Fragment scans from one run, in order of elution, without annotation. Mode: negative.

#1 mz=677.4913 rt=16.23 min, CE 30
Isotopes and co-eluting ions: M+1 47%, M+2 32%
647.6855  100; 152.3554  86; 300.1734  84
82.8523  82; 122.9502  75; 125.6344  74

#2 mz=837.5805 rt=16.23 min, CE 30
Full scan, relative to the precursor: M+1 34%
114.0202  100; 279.2343  72; 98.9961  54
506.2466  52; 212.0475  46

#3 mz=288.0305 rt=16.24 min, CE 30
59.0138  100; 227.9731  16; 203.9727  10
185.9635  6

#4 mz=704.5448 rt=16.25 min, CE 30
241.2174  100; 269.2495  66; 666.4211  53
514.6515  47; 113.0614  46

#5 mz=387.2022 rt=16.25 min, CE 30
59.0139  100; 387.2048  81; 65.8588  25

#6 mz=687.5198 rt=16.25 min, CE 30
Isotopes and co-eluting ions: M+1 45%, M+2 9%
627.5757  100; 88.5851  47; 85.7911  43
112.5365  42; 86.1396  42; 113.0507  42

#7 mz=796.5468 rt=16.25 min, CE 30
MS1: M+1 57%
267.2330  100; 464.3189  16; 714.5407  14
555.6043  10; 162.8304  10; 359.3257  9
245.9882  9

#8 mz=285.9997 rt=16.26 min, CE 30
59.0139  100; 141.0300  22; 141.8497  21
63.0169  21

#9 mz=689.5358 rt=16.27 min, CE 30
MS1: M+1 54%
100.9336  100; 599.5363  87; 144.1800  80
563.9971  80; 128.0630  69

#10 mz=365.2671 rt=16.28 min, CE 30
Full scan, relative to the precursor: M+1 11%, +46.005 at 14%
283.2649  100; 169.7927  17; 163.0434  15
70.0219  15

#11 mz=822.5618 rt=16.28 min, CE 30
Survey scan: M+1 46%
279.2332  100; 740.5586  16; 168.0435  10
478.3322  8; 293.2480  6; 294.7111  5
272.9355  5

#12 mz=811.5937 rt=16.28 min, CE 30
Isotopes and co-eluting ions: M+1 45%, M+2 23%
729.5928  100; 140.0121  23; 730.5941  15
305.8332  7; 631.5927  6; 226.8755  6

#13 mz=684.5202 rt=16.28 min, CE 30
231.7698  100; 284.1586  95; 239.0251  93
129.2650  89; 107.8156  85

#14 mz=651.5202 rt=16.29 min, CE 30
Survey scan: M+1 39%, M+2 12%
85.0602  100; 531.5386  91; 262.4030  85
69.5556  73

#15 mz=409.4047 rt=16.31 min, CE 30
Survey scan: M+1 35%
409.4050  100

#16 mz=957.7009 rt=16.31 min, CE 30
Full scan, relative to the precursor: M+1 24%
281.2494  100; 925.6847  33; 957.7038  19
403.2635  19; 618.0802  15

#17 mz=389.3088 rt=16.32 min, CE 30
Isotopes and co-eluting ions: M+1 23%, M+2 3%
59.0138  100; 57.0348  5

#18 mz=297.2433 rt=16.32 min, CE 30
297.2433  100; 163.1118  4

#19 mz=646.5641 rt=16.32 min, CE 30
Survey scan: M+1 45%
101.6478  100; 376.0874  99; 88.4403  95
143.7693  89; 88.6302  88; 90.4442  88
184.1758  87; 82.9884  81

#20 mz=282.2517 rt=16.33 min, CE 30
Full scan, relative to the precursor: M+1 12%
282.2518  100; 100.0103  7; 160.8540  7
115.1029  7

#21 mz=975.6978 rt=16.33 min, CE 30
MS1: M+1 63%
141.0167  100; 819.6621  49; 168.0431  16
770.5712  11; 748.5865  11

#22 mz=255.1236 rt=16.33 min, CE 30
255.2325  100; 255.1973  10; 255.2595  2
255.1620  1; 255.1237  1

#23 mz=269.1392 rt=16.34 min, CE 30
269.1394  100; 58.0290  85

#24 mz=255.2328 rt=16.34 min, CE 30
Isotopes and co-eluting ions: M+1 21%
255.2326  100; 255.1974  10; 255.2593  2
255.1607  1; 255.1233  1; 255.2872  1
255.3030  1

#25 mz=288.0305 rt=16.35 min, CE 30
59.0138  100; 227.9728  15; 203.9729  11
185.9627  6

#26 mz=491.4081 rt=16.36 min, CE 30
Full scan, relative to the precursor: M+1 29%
409.4048  100; 491.4059  20; 59.0141  12
410.4098  4

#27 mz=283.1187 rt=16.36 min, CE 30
83.0504  100

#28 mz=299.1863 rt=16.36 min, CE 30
59.0138  100; 299.1894  95; 289.0358  36
125.8837  34; 263.7865  33; 135.0820  33
261.8592  31

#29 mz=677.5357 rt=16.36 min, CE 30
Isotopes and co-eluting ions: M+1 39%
117.1814  100; 101.9006  95; 158.9752  94
71.8171  88

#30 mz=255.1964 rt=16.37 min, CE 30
255.1971  100; 118.0396  5

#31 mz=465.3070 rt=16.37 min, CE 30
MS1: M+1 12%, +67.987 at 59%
59.0138  100; 405.2858  34; 143.1788  16
443.8831  15

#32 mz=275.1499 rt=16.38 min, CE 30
275.1517  100; 59.0139  91; 143.0716  83
173.8132  46

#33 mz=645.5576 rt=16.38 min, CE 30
136.1710  100; 344.7082  99; 462.9942  92
131.1341  91

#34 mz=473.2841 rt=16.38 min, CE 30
473.2827  100; 59.0138  29; 77.0496  6
429.2087  6; 465.3931  6; 86.9738  5

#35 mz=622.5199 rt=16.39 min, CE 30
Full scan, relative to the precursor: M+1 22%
445.7127  100; 543.8889  97; 440.5561  93
130.3410  88; 86.3733  83; 137.3241  81

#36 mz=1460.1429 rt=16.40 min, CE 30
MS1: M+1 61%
281.2487  100; 267.2331  97; 742.5758  54
716.5577  36; 478.3313  9; 466.3323  9
717.5637  6; 460.3194  5; 268.2365  5
448.3201  4

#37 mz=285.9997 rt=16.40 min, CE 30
59.0140  100; 209.0114  31; 104.9604  27
150.8433  26

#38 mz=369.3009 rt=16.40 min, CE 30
369.2954  100; 59.0137  39; 168.7915  28
145.1071  23; 62.9774  21

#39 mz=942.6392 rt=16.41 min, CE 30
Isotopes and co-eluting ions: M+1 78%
141.0167  100; 852.8534  9; 343.8171  7
254.2322  7

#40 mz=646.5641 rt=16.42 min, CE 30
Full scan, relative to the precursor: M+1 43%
458.7397  100; 265.3742  100; 293.1438  97
99.1711  84

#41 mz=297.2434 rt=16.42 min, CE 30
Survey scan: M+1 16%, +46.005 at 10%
297.2432  100; 172.0692  4

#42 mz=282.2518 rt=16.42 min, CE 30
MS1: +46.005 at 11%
282.2523  100; 146.6327  9; 51.6275  8
105.9976  7; 52.4224  7; 115.3924  7

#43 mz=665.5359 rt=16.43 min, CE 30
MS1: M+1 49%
371.8982  100; 612.8264  93; 81.3592  80

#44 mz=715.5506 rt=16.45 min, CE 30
267.2328  100; 466.3301  9; 448.3201  4

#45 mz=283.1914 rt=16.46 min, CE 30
57.0346  100

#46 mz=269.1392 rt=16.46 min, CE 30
269.1418  100; 154.8465  79

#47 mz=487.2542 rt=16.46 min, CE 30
59.0138  100; 87.0091  52; 344.1320  41
100.1275  39; 59.0097  35

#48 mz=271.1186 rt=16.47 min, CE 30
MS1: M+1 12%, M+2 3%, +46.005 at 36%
271.1207  100; 87.0090  37; 183.1041  31
73.0298  30; 213.1497  28; 59.0139  28
125.9392  25; 133.8389  24

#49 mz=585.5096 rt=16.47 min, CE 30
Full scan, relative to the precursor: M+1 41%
206.2231  100; 157.8020  95; 283.8340  92
127.0878  79

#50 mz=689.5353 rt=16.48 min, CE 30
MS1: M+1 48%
86.2815  100; 154.1303  99; 119.0162  98
74.2782  94; 626.9277  86; 121.2089  81

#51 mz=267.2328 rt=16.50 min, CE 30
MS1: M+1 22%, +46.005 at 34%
267.2324  100; 267.1979  9

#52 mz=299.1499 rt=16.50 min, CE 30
59.0139  100; 299.1481  78; 217.0040  63
87.0091  57; 99.0454  36; 80.1036  31

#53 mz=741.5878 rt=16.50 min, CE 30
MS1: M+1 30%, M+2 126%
279.2328  100; 281.2484  56; 480.3455  8
293.2488  7; 478.3314  6

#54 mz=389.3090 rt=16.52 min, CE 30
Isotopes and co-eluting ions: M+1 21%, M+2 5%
59.0138  100; 87.0089  4

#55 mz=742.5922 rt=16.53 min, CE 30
279.2328  100; 281.2484  60; 480.3456  10
280.2358  6; 478.3295  5

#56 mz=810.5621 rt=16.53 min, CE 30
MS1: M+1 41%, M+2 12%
281.2485  100; 728.5605  19; 464.3138  9
282.2518  4

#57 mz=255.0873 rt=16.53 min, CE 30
153.9310  100

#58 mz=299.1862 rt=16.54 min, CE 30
59.0139  100; 299.1892  93; 169.9963  41
50.9340  36; 151.8867  34; 94.9478  33

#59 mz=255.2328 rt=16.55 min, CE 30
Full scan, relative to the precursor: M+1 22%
255.2326  100; 87.0085  1

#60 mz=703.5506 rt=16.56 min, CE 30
255.2332  100; 256.2375  69; 269.2484  36
241.2175  27; 94.9813  13; 703.5507  12
95.0739  8; 342.4066  8; 83.9912  7

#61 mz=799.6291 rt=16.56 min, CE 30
619.5905  100; 89.0248  84; 119.0356  76
101.0247  73; 637.5978  58; 113.0247  50
125.9006  28

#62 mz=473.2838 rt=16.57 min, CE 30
473.2812  100; 59.0138  25; 87.0087  8
51.9187  8; 107.0956  8; 435.3686  8
69.9325  7; 223.9742  7

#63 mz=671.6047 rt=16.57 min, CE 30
611.5769  100; 610.5737  15; 368.3515  12
369.3562  9; 381.3557  8; 380.3535  8
612.5785  8; 253.2172  6; 609.5627  5

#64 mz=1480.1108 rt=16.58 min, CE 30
281.2484  100; 282.2520  29; 728.5585  22
729.5636  18; 464.3129  10; 446.3053  4

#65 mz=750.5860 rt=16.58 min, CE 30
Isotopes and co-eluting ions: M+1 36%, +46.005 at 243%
141.0167  100; 130.5291  15; 152.8126  13
84.4094  13

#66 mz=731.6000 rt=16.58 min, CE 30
282.2520  100; 283.2550  74; 281.2485  66
284.2582  25; 121.0294  8; 466.3237  8
467.3233  7; 465.3164  6; 609.5708  5
448.3124  5

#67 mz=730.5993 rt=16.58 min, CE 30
282.2520  100; 281.2486  82; 283.2548  43
465.3180  9; 466.3213  7

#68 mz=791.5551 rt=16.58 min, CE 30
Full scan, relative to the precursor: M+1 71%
281.2486  100; 728.5590  23; 140.0120  18

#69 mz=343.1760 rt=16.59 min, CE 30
59.0139  100; 146.8643  32; 274.5310  30
105.0284  30; 208.5690  27

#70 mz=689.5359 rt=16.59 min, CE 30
115.0869  100; 180.2119  88; 569.6844  78
95.9012  74

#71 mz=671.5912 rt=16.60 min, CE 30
611.5756  100; 610.5729  18; 381.3575  11
369.3562  9; 368.3498  9; 609.5579  7
253.2166  6; 612.5792  6; 575.5533  5

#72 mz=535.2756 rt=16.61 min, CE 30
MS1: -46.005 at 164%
59.0139  100; 63.3741  49; 257.9897  47
119.3238  46; 113.0624  46

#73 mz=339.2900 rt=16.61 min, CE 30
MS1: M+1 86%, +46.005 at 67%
339.2903  100; 297.2424  11; 61.0385  10
186.8791  10; 91.8875  9

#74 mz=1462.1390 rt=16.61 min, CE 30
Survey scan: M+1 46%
281.2487  100; 282.2522  75; 729.5648  24
731.5745  21; 283.2557  19; 730.5739  16
728.5510  10; 530.5078  10; 465.3202  10
247.0660  8; 794.8302  8; 732.5665  7

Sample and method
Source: Caenorhabditis elegans
Instrument: Thermo Orbitrap ID-X Tribrid
Study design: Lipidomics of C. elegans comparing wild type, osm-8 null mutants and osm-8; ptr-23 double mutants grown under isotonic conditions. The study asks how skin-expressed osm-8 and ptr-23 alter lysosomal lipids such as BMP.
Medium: NGM plates with OP50, 51 mM NaCl
Material: whole worms (day 1 adults)
Time: day 1 adult
Method: negative mode lipidomics, C18
Genotype: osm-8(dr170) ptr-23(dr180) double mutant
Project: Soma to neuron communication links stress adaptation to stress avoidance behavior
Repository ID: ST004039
